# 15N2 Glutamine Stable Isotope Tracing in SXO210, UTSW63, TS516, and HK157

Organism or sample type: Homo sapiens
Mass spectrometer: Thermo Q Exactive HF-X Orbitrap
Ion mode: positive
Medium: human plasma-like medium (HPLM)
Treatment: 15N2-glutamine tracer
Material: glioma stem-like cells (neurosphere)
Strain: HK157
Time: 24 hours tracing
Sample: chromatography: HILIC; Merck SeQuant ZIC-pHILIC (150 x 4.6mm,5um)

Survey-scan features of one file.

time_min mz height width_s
10.70 220.924 3.7e4 16
10.70 200.967 2.5e4 32
10.70 337.886 2.4e4 88
10.70 352.053 2.1e4 9
10.72 398.849 4.5e4 31
10.72 107.966 2.5e4 22
10.72 89.079 2.3e4 34
10.74 338.883 7.9e4 101
10.74 368.999 5.5e4 41
10.74 82.945 4.0e4 41
10.74 179.060 2.1e4 6
10.76 88.112 5.4e4 82
10.76 98.919 3.8e4 19
10.76 82.052 2.1e4 31
10.76 218.936 2.1e4 72
10.78 136.061 1.5e5 39
10.78 127.061 2.4e4 8
10.78 164.091 2.2e4 8
10.80 244.932 4.7e4 100
10.80 393.977 2.9e4 18
10.80 396.989 2.3e4 25
10.80 94.065 2.2e4 11
10.80 132.084 2.2e4 9
10.82 175.143 9.3e4 16
10.82 322.908 6.3e4 91
10.82 266.922 2.3e4 18
10.82 376.898 2.2e4 32
10.84 506.956 8.0e4 20
10.84 528.938 4.9e4 12
10.84 486.967 4.8e4 14
10.84 506.943 4.5e4 12
10.84 544.911 3.8e4 12
10.84 547.969 3.1e4 11
10.84 502.997 2.8e4 14
10.84 131.120 2.6e4 8
10.84 139.988 2.5e4 28
10.84 257.037 2.4e4 23
10.84 354.856 2.3e4 23
10.84 115.050 2.3e4 22
10.84 122.073 2.2e4 19
10.84 548.967 2.2e4 9
10.86 484.974 1.8e5 15
10.86 94.929 1.7e5 179
10.86 132.121 9.1e4 21
10.86 260.906 4.3e4 29
10.86 566.893 2.9e4 15
10.86 132.114 2.7e4 23
10.86 319.876 2.5e4 27
10.88 485.970 1.5e5 16
10.88 304.898 7.4e4 95
10.88 529.935 3.9e4 16
10.88 131.120 3.7e4 13
10.88 502.000 3.6e4 8
10.88 299.061 3.0e4 19
10.88 529.922 2.5e4 11
10.88 321.913 2.4e4 27
10.88 316.858 2.3e4 18
10.88 551.917 2.3e4 8
10.88 449.113 2.2e4 16
10.90 80.948 1.0e5 103
10.90 507.953 5.8e4 14
10.90 522.930 3.0e4 19
10.90 420.830 2.9e4 40
10.90 523.926 2.6e4 15
10.90 127.050 2.1e4 12
10.92 269.017 1.8e5 151
10.92 180.903 5.3e4 36
10.92 146.925 4.9e4 52
10.92 507.940 3.6e4 15
10.92 309.164 3.1e4 28
10.92 190.071 3.1e4 34
10.92 236.898 2.9e4 40
10.92 303.902 2.9e4 86
10.92 545.908 2.7e4 8
10.92 496.868 2.4e4 29
10.92 404.857 2.1e4 7
10.94 266.864 4.7e4 21
10.94 179.061 2.4e4 9
10.94 241.091 2.2e4 7
10.96 122.085 5.7e4 9
10.96 77.071 2.8e4 45
10.96 97.028 2.6e4 33
10.96 158.165 2.5e4 9
10.96 146.980 2.3e4 8
10.96 204.097 2.2e4 8
10.98 72.081 6.7e4 28
10.98 164.929 5.1e4 42
10.98 382.875 4.3e4 39
10.98 234.909 2.7e4 18
10.98 370.981 2.3e4 11
10.98 193.133 2.2e4 9
10.98 110.060 2.2e4 13
10.98 82.026 2.1e4 29
10.98 558.787 2.1e4 42
10.98 158.081 2.1e4 14
11.00 189.073 1.4e5 239
11.00 484.987 3.6e4 15
11.00 202.068 2.3e4 36
11.02 252.971 4.8e4 15
11.02 147.076 2.8e4 19
11.02 114.892 2.4e4 18
11.02 230.916 2.2e4 14
11.03 184.919 5.6e4 93
11.03 290.883 3.7e4 28
11.03 151.115 2.5e4 12
11.05 78.955 3.3e5 60
11.05 320.872 7.0e4 82
11.05 199.998 6.5e4 56
11.05 483.990 5.3e4 14
11.05 274.953 3.1e4 9
11.05 252.048 2.8e4 29
11.05 381.078 2.7e4 29
11.07 353.025 1.3e5 141
11.07 236.997 6.4e4 13
11.07 258.979 2.7e4 13
11.07 202.885 2.4e4 60
11.07 400.886 2.4e4 111
11.07 222.087 2.1e4 12
11.13 164.128 3.0e4 23
11.13 396.841 2.4e4 55
11.15 209.012 2.4e4 49
11.17 424.100 7.0e4 11
11.17 125.107 3.6e4 56
11.17 239.105 2.3e4 27
11.19 122.107 5.8e4 54
11.19 302.822 3.0e4 11
11.19 280.849 2.3e4 9
11.21 90.074 4.2e4 33
11.21 388.225 2.2e4 53
11.23 286.848 3.7e4 9
11.23 118.089 2.7e4 8
11.23 148.096 2.2e4 15
11.25 156.980 5.0e4 69
11.25 85.076 3.1e4 90
11.25 283.848 2.7e4 11
11.25 449.112 2.4e4 23
11.25 300.821 2.3e4 6
11.25 194.997 2.2e4 15
11.27 203.150 1.7e5 19
11.27 284.847 3.1e4 9
11.27 151.096 2.5e4 97
11.27 153.091 2.2e4 18
11.29 132.076 3.1e5 5
11.29 250.891 4.7e4 13
11.29 147.076 2.7e4 48
11.29 127.050 2.2e4 21
11.31 134.117 2.5e4 45
11.33 150.026 2.6e4 18
11.37 162.899 5.7e4 93
11.37 224.908 3.3e4 48
11.37 139.050 2.9e4 108
11.39 168.945 4.1e4 22
11.39 72.081 3.6e4 43
11.39 107.966 2.6e4 33
11.41 234.909 2.7e4 41
11.43 342.854 2.2e4 9
11.43 138.135 2.1e4 14
11.45 104.992 1.2e5 218
11.45 298.186 7.5e4 20
11.45 668.813 2.1e4 15
11.46 189.159 1.4e5 6
11.46 524.993 3.4e4 22
11.48 118.088 4.0e4 16
11.48 185.128 3.2e4 26
11.48 542.813 2.6e4 30
11.48 193.133 2.4e4 27
11.48 157.097 2.3e4 21
11.48 454.876 2.2e4 19
11.50 372.070 2.7e4 63
11.50 434.866 2.3e4 26
11.52 122.078 5.7e4 12
11.52 432.084 2.6e4 40
11.52 336.846 2.3e4 16
11.52 252.048 2.1e4 18
11.54 545.978 2.7e4 20
11.56 189.159 1.5e5 9
11.56 176.875 6.4e4 110
11.56 234.917 3.1e4 33
11.56 145.008 2.5e4 8
11.56 412.963 2.2e4 8
11.56 252.971 2.2e4 13
11.58 148.097 2.3e4 8
11.60 76.039 1.1e5 218
11.60 523.995 8.6e4 20
11.60 369.248 4.3e4 21
11.60 357.248 3.1e4 25
11.60 525.990 3.0e4 16
11.60 625.002 2.8e4 11
11.60 328.160 2.2e4 35
11.62 117.065 4.2e4 29
11.62 418.891 2.6e4 19
11.62 244.190 2.1e4 45
11.64 405.008 1.0e5 12
11.64 604.018 3.8e4 12
11.64 216.011 3.0e4 26
11.64 76.075 2.8e4 22
11.64 196.877 2.8e4 41
11.66 406.004 1.0e5 12
11.66 97.028 5.2e4 18
11.66 603.020 4.3e4 11
11.66 107.085 2.7e4 71
11.66 339.036 2.3e4 13
11.66 407.001 2.3e4 7
11.68 393.907 2.5e4 26
11.68 179.128 2.2e4 8
11.68 105.074 2.1e4 28
11.70 178.035 3.4e4 23
11.70 205.068 2.3e4 25
11.70 334.910 2.3e4 33
11.70 706.767 2.3e4 13
11.70 222.087 2.1e4 6
11.72 90.074 4.6e4 34
11.72 144.065 4.0e4 28
11.72 341.002 3.0e4 13
11.72 197.016 2.7e4 16
11.72 331.943 2.2e4 44
11.76 114.892 2.2e4 35
11.78 322.076 3.2e4 19
11.80 208.934 3.1e4 46
11.80 85.051 2.4e4 29
11.82 193.001 6.3e4 94
11.82 80.954 2.7e4 22
11.82 290.883 2.4e4 50
11.82 388.225 2.4e4 11
11.84 294.876 3.8e4 26
11.86 336.943 2.6e4 15
11.86 316.954 2.3e4 13
11.87 91.054 1.8e5 35
11.87 200.893 4.9e4 62
11.87 104.107 3.2e4 63
11.87 230.916 2.7e4 11
11.87 139.987 2.6e4 22
11.87 162.112 2.3e4 47
11.87 306.857 2.2e4 39
11.89 115.086 1.7e5 20
11.89 134.094 6.2e4 21
11.89 166.086 2.7e4 41
11.91 134.100 5.0e4 23
11.91 164.091 2.8e4 37
11.91 300.860 2.1e4 35
11.91 200.967 2.1e4 11
11.93 628.379 2.5e4 9
11.93 276.195 2.4e4 23
11.93 194.997 2.4e4 35
11.93 204.097 2.3e4 40
11.93 449.113 2.3e4 18
11.95 117.067 2.5e4 20
11.95 510.837 2.4e4 47
12.01 375.007 5.0e4 20
12.01 180.044 3.3e4 8
12.01 244.190 2.3e4 12
12.03 184.144 2.1e5 22
12.03 74.097 8.1e4 39
12.03 122.088 3.7e4 25
12.03 296.102 3.0e4 19
12.03 122.073 2.7e4 23
12.05 122.107 5.1e4 9
12.05 149.059 2.4e4 18
12.05 121.101 2.2e4 7
12.07 159.112 3.2e4 23
12.07 206.066 2.6e4 28
12.07 73.076 2.4e4 5
12.07 239.148 2.2e4 13
12.07 222.984 2.2e4 19
12.09 193.133 2.3e4 56
12.09 118.064 2.2e4 7
12.11 144.065 4.6e4 5
12.11 167.996 2.2e4 13
12.13 162.906 8.0e4 23
12.13 216.836 2.8e4 23
12.13 148.096 2.3e4 5
12.15 456.817 3.9e4 12
12.15 209.012 3.0e4 33
12.15 171.132 2.9e4 19
12.15 472.790 2.5e4 30
12.15 394.946 2.5e4 30
12.15 131.117 2.2e4 15
12.17 184.888 4.2e4 25
12.17 178.880 3.6e4 21
12.17 150.026 3.0e4 48
12.17 194.854 2.9e4 23
12.17 224.062 2.8e4 34
12.17 256.857 2.6e4 18
12.17 158.165 2.4e4 11
12.17 218.936 2.1e4 26
12.19 200.862 6.3e4 15
12.19 228.195 3.2e4 7
12.21 370.120 2.6e4 35
12.21 412.887 2.4e4 57
12.21 290.883 2.3e4 18
12.23 170.128 2.7e5 141
12.23 158.153 4.7e4 26
12.23 421.172 3.8e4 71
12.25 241.091 2.5e4 40
12.25 434.866 2.4e4 35
12.26 200.968 2.5e4 13
12.26 381.078 2.2e4 13
12.28 240.883 3.1e4 14
12.28 315.066 3.0e4 29
12.28 194.997 2.5e4 15
12.28 297.099 2.3e4 8
12.28 224.908 2.3e4 11
12.30 373.944 2.2e4 11
12.32 124.039 5.7e4 15
12.32 141.065 2.7e4 12
12.32 338.340 2.6e4 18
12.34 96.927 2.6e4 117
12.34 138.066 2.5e4 23
12.34 313.174 2.3e4 19
12.36 236.997 2.3e4 22
12.38 122.057 5.0e4 14
12.38 90.074 4.9e4 42
12.38 134.117 2.6e4 8
12.38 210.120 2.4e4 8
12.38 379.873 2.2e4 11
12.40 245.070 2.3e4 46
12.40 89.086 2.1e4 23
12.42 278.902 4.3e4 40
12.42 109.076 4.2e4 37
12.42 137.070 2.4e4 13
12.42 388.225 2.3e4 18
12.42 337.886 2.2e4 14
12.44 194.997 2.3e4 13
12.46 72.081 6.0e4 15
12.46 299.923 3.0e4 37
12.46 396.914 2.5e4 11
12.46 157.097 2.2e4 19
12.48 139.061 5.2e4 12
12.48 228.195 3.1e4 15
12.48 536.859 3.0e4 26
12.48 336.944 2.9e4 39
12.48 156.113 2.4e4 13
12.48 352.936 2.2e4 37
12.48 392.909 2.2e4 36
12.50 74.097 6.7e4 13
12.50 158.165 2.8e4 6
12.50 372.070 2.5e4 19
12.52 393.907 2.9e4 29
12.52 178.035 2.6e4 20
12.52 303.902 2.5e4 16
12.52 420.831 2.4e4 19
12.54 170.128 2.2e5 9
12.54 207.158 3.0e4 15
12.54 151.096 2.8e4 14
12.56 281.037 3.6e4 39
12.56 275.923 2.5e4 28
12.58 558.788 4.2e4 19
12.58 169.133 3.1e4 20
12.60 136.061 1.8e5 101
12.60 588.799 2.7e4 25
12.60 365.206 2.6e4 21
12.60 196.877 2.5e4 9
12.60 400.885 2.4e4 20
12.60 240.995 2.3e4 14
12.62 98.919 2.8e4 27
12.62 145.008 2.5e4 11
12.64 224.835 4.8e4 12
12.64 335.014 3.1e4 61
12.64 143.106 2.6e4 11
12.65 246.180 8.4e4 25
12.65 77.071 3.9e4 14
12.65 512.841 3.5e4 13
12.65 112.112 2.6e4 19
12.65 476.795 2.6e4 22
12.65 508.001 2.5e4 19
12.67 122.096 3.6e4 23
12.67 118.065 3.1e4 61
12.67 802.754 2.7e4 27
12.67 84.064 2.5e4 20
12.67 122.088 2.4e4 21
12.67 454.867 2.3e4 11
12.69 510.837 2.9e4 23
12.69 240.094 2.8e4 51
12.69 148.060 2.7e4 15
12.69 110.060 2.6e4 11
12.71 316.954 3.5e4 43
12.71 404.175 2.8e4 41
12.71 432.886 2.8e4 23
12.71 220.925 2.3e4 13
12.73 147.076 3.3e4 29
12.73 132.085 2.4e4 12
12.75 156.076 6.4e4 46
12.75 285.068 5.3e4 51
12.75 122.074 2.8e4 43
12.75 494.848 2.3e4 27
12.77 153.981 2.1e4 11
12.77 167.078 2.1e4 12
12.79 100.112 4.3e4 19
12.79 523.940 2.8e4 8
12.79 110.071 2.2e4 20
12.79 281.050 2.1e4 15
12.81 170.128 2.7e5 36
12.81 214.090 6.4e4 40
12.81 286.054 4.7e4 11
12.81 206.066 3.3e4 62
12.81 441.950 3.0e4 12
12.81 158.165 2.2e4 13
12.83 366.039 2.7e5 12
12.83 323.073 1.4e5 11
12.83 464.003 9.2e4 11
